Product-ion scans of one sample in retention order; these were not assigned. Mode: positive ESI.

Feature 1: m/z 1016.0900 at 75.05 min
strong (>30%): 981.3220 998.5120 999.3844
medium (5-30%): 259.1025 510.7366 691.9869 908.3660 918.9756 929.3580 942.3390 956.0743 958.3173 960.1318 963.4515 980.4006 986.2993 997.7047 1001.6744
weak (<5%): 511.8252 539.9561 632.9391 636.9821 678.0095 705.9641 732.2301 736.0597 741.9099 887.4603 903.8350 928.3588 944.3224 946.2828 952.2882 970.4108 974.4459 982.3772

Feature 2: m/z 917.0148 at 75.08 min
strong (>30%): 899.3269 900.2592
medium (5-30%): 818.3547 819.3311 857.1990 859.1550 881.2120 882.1904 898.3788
weak (<5%): 356.6655 537.8874 538.8465 576.9495 579.9338 591.9438 592.9347 593.9879 594.9739 604.8835 617.6001 619.9651 633.0221 633.9527 646.9722 648.9381 651.1373 661.0500 762.9099 856.2590 858.1503 860.2870 871.3540 874.2585 885.3024 887.3525 901.2559

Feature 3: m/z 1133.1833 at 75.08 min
strong (>30%): 1020.9316 1076.9911 1133.1949
medium (5-30%): 160.9136 177.9918 245.7785 279.0346 332.8396 431.1556 669.3430 898.1798 964.8619

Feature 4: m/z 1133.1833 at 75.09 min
strong (>30%): 1077.2742
medium (5-30%): 1021.2795 1076.2657 1115.4337
weak (<5%): 629.8097 1020.1541 1078.1066

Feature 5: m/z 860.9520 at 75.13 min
strong (>30%): 300.3260 356.3889 860.9515
medium (5-30%): 282.3157 328.3573 338.3778
weak (<5%): 184.0735 296.3305 298.3112 299.3138 301.3287 310.3445 352.3947 357.3932 592.6390 842.9459

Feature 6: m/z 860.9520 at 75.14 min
strong (>30%): 843.1899 844.1497
medium (5-30%): 282.3383 815.2451 842.2867
weak (<5%): 536.8820 563.9342 592.8889 607.1533 608.4344 675.7255 801.4186 805.0157 825.0393 831.1943 845.0762

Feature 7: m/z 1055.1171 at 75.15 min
strong (>30%): 1038.4219 1039.4530
medium (5-30%): 789.9292 996.4027 999.3591 1000.3168 1011.4736 1012.4348 1014.4410 1020.4500 1021.4196 1022.5771 1023.5720 1024.3762 1037.4602
weak (<5%): 757.8413 800.3519 803.9308 815.7421 827.2279 859.5106 915.3625 928.2688 964.4106 980.4132 982.5619 986.4281 997.1802 998.5649 1003.2219 1009.5490 1010.4890 1013.2780 1026.4053 1027.6768 1028.4154

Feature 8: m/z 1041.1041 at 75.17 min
strong (>30%): 1024.5204
medium (5-30%): 982.3745 984.4656 986.3309 997.7291 1006.5377 1023.6764 1025.5247
weak (<5%): 787.9496 790.1553 981.3915 983.5948 985.4205 995.5710 996.7438 1000.4235 1007.3682 1010.5276 1014.4607

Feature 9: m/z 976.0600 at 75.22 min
strong (>30%): 959.2996
medium (5-30%): 941.3369 957.3014 958.3103
weak (<5%): 201.2565 606.8675 919.2445

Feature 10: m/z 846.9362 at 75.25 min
strong (>30%): 829.2433 830.2224
medium (5-30%): 534.8193 590.8967

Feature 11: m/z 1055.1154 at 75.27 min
strong (>30%): 999.3652 1037.4331
medium (5-30%): 995.4751 997.4253 998.5250 1019.4656 1020.4431 1036.5603 1038.2772
weak (<5%): 687.1088 871.1632 888.3864 912.4272 924.0521 981.3328 996.3708 1009.3842 1010.3728 1022.6416 1023.4349 1025.4750 1038.9332

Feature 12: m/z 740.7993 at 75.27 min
strong (>30%): 740.7996
medium (5-30%): 609.6727
weak (<5%): 132.1381 296.3306 297.3342 352.3927 530.5652 591.6609 608.6689

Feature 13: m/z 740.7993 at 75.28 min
strong (>30%): 609.8866
medium (5-30%): 608.8969 722.8999
weak (<5%): 610.6415 723.9038

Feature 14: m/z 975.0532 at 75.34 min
strong (>30%): 958.3192
medium (5-30%): 957.4550
weak (<5%): 940.3593 956.5065 959.0442

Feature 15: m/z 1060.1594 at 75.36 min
strong (>30%): 184.0729
medium (5-30%): 94.0769 159.9303 218.8582 306.2617 343.0904 690.4097 705.3660 821.9256 840.8048 949.5934 993.5357 1005.9036 1043.1394

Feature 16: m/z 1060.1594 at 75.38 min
strong (>30%): 1043.3765
medium (5-30%): 1005.3129 1006.3568 1025.4667 1026.4410 1044.4403
weak (<5%): 930.2020 1012.5005

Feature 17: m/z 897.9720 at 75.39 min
strong (>30%): 880.2247
medium (5-30%): 421.7252 519.8300 533.9140 547.8480 575.8887 589.8671 601.9366 603.9153 617.9581 629.9487 631.8322 642.9460 646.0175 659.9905 674.0206 688.0328 702.0389 716.0690 730.1036 744.1439 758.1786 772.1024 786.1305 800.1804 814.2307 828.2754 840.2297 842.1915 871.3440 879.3043 881.0862
weak (<5%): 184.0635 644.0105 822.1522 824.2523

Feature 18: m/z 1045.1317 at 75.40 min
strong (>30%): 102.9393 127.0180 149.8433 184.0727 203.1418 465.9987 661.7136 1020.3444 1027.1353
medium (5-30%): 92.8961 625.1223

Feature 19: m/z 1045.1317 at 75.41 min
strong (>30%): 1010.5298 1027.3041 1028.3254
medium (5-30%): 550.9614 745.0416 947.3235 966.3212 971.1274 985.0826 986.2042 987.1497 989.5092 992.4462 1009.8524 1013.3407 1014.2626
weak (<5%): 482.7584 540.9299 662.8467 687.0054 690.0229 720.9146 746.1243 758.7859 777.0219 778.0156 792.9944 807.3590 830.3444 860.8867 910.0048 982.8585 988.4772 999.6804 1001.4895 1030.7177

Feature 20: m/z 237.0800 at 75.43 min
strong (>30%): 116.9680 195.0359
medium (5-30%): 237.0829
weak (<5%): 134.9785

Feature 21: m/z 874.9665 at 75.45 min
strong (>30%): 857.2694 858.2273
medium (5-30%): 562.9612 575.7111 590.9285 639.0366 690.0082 856.5260

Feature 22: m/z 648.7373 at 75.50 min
strong (>30%): 648.7374
medium (5-30%): 647.7271
weak (<5%): 648.4060 648.4576 648.5071 648.5469 648.9082 648.9558 649.0024 649.0561

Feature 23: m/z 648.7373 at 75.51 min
strong (>30%): 649.0287
medium (5-30%): 648.1409

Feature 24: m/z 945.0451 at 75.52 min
strong (>30%): 927.3871 928.2367
medium (5-30%): 926.3196
weak (<5%): 824.2295 868.8119 887.1260 910.2444 913.1531 916.2125

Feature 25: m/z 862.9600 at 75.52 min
strong (>30%): 300.3262 862.9601
medium (5-30%): 296.3314 297.3349 301.3296 356.3890 357.3922 843.9453
weak (<5%): 272.2950 282.3156 283.3190 302.3324 328.3574 329.3611 338.3782 339.3820 352.3940 353.3972 358.3951 844.9495

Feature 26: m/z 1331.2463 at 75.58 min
strong (>30%): 666.0461 666.9985 1314.5648
medium (5-30%): 475.5804 505.6850 509.7757 559.6049 585.7700 620.1088 625.8074 638.2163 646.0088 665.0045 667.7908 671.7296 709.8473 720.9880 770.2454 788.0477 796.1653 818.2069 823.9565 935.4126 970.2413 1124.3885 1152.4238 1158.4742 1164.5042 1176.3400 1232.6554 1271.7607 1273.1504 1295.6637 1301.5566 1312.8186 1313.7509

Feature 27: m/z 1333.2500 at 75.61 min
strong (>30%): 1315.8943 1316.7455
medium (5-30%): 667.0895 668.1471 694.8394 722.9775 736.8892 750.1913 750.9856 771.7622 782.2692 1092.8463 1160.5060 1234.5450 1273.4740 1274.6881 1275.7285 1314.8090
weak (<5%): 319.3638 532.6986 545.4897 599.8387 666.0488 757.0000 820.1573 955.1864 986.3660 1159.4043 1228.7986 1231.6711 1236.6407 1247.6660 1259.8693 1276.6207 1289.7063 1301.8378

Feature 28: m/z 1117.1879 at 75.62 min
strong (>30%): 1057.4186 1061.3052 1099.4594 1100.6285
medium (5-30%): 482.2194 499.5999 513.4154 534.6525 564.8232 612.6555 631.4585 656.7950 765.1206 779.9237 783.2317 807.0669 808.1925 817.2375 823.8784 826.1829 831.1306 852.4910 861.3000 906.2911 949.2983 975.7028 977.5304 1005.0741 1029.4497 1058.2944 1059.5237 1071.5112 1073.5471 1078.3888 1079.6915 1080.6700

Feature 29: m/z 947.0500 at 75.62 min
strong (>30%): 97.1009 124.1115 127.0622 130.0129 171.1111 267.9258 286.3252 300.3232 343.9723 356.3876 485.3489 730.5883 788.2435 929.0201

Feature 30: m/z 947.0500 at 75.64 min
strong (>30%): 929.2441 930.2307
medium (5-30%): 590.8407 928.2612
weak (<5%): 578.9158 592.5699 594.0219 594.8726 849.2335 850.2285 887.0255 887.9447 912.0756

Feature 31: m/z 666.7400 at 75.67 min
strong (>30%): 648.0606
medium (5-30%): 649.1143

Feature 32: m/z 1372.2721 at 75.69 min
strong (>30%): 1313.8024 1354.7063 1355.8052
medium (5-30%): 541.8931 733.5618 763.0407 764.8708 765.8422 767.9735 811.0007 891.8270 912.1487 973.1096 1046.4886 1130.7158 1149.8428 1176.6827 1190.6559 1203.8712 1215.5037 1220.9185 1230.9907 1233.6464 1273.7484 1286.9304 1300.5975 1311.6281 1314.9026 1315.7607 1327.8466 1332.0199 1337.7501 1340.1140 1340.9211 1345.7960 1356.7968

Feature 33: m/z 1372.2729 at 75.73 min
strong (>30%): 1314.7655 1353.8680 1354.8917
medium (5-30%): 447.5037 645.9387 666.9916 698.2294 707.1918 767.0291 1078.6316 1116.3206 1206.5023 1232.0245 1284.6788 1312.7740 1316.0394 1316.7362 1328.8171 1340.1548 1355.5465
weak (<5%): 418.3417 665.8357 693.1654 765.9991 801.0267 849.7090 1119.2673 1126.5558 1146.4032 1150.8479 1160.6702 1203.6667 1213.8374 1247.3201 1287.7705 1330.8208

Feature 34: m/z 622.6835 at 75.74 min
strong (>30%): 604.8737
weak (<5%): 605.7267

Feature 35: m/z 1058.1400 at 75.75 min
strong (>30%): 184.0729 217.1215 1040.1298
medium (5-30%): 118.9405 130.0815 159.8271 170.1425 281.0420 304.7036 337.7899 354.3688 431.4642 575.1619 620.7985 621.7568 865.2733 922.2264 944.9229

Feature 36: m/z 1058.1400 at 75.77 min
strong (>30%): 1023.4600 1040.1575 1041.3326
medium (5-30%): 363.2857 689.5173 750.1147 759.0789 805.4993 808.3367 985.4607 997.7457 999.3666 1000.4265 1002.1613 1005.5186 1022.3867 1027.5486 1029.4120
weak (<5%): 371.3107 510.7992 538.8247 606.8458 652.0446 653.9999 776.9264 794.9048 806.3121 806.9323 820.1251 888.1794 895.9142 915.2267 928.3788 946.1292 984.4188 1015.3650

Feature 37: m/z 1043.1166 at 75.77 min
strong (>30%): 94.1300 184.1736 203.1428 233.9039 243.1734 247.2994 261.1485 282.2891 330.8556 513.8074 539.5954 550.1224 817.9401 843.8984 1020.5806 1026.1428

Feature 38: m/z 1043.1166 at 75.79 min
strong (>30%): 1009.3921 1027.4171
medium (5-30%): 539.6956 970.4008 984.1711 988.2783 991.4556 1008.5062 1025.7626 1026.4648
weak (<5%): 538.8217 668.2488 689.1459 882.3134 887.5546 932.2465 949.8887 960.2971 1012.4365 1013.6115 1015.9672

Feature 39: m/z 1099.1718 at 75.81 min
strong (>30%): 1081.4802
medium (5-30%): 1039.5461 1043.3586 1046.8048 1063.4426 1064.5615 1065.6180 1069.7668 1080.6039 1082.5671
weak (<5%): 512.6814 575.7662 636.0393 704.5471 803.1158 804.2861 812.2445 843.5260 856.2739 872.0221 899.1932 964.3958 972.3002 1001.8945 1012.0845 1023.6339 1027.4938 1040.8945 1041.6257 1042.3990 1055.2935 1066.7273 1067.4347 1068.1770 1071.4841 1089.9783

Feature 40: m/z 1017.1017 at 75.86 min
strong (>30%): 201.1270
medium (5-30%): 173.0958 219.1377 1017.0930
weak (<5%): 158.0726 187.1106 243.1737

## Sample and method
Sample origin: Homo sapiens
Instrument: LTQ Orbitrap Velos
Material: primary human airway epithelial cells
Time: 12 h
Method: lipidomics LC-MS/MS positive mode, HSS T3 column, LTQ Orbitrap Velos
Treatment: mock infection
Data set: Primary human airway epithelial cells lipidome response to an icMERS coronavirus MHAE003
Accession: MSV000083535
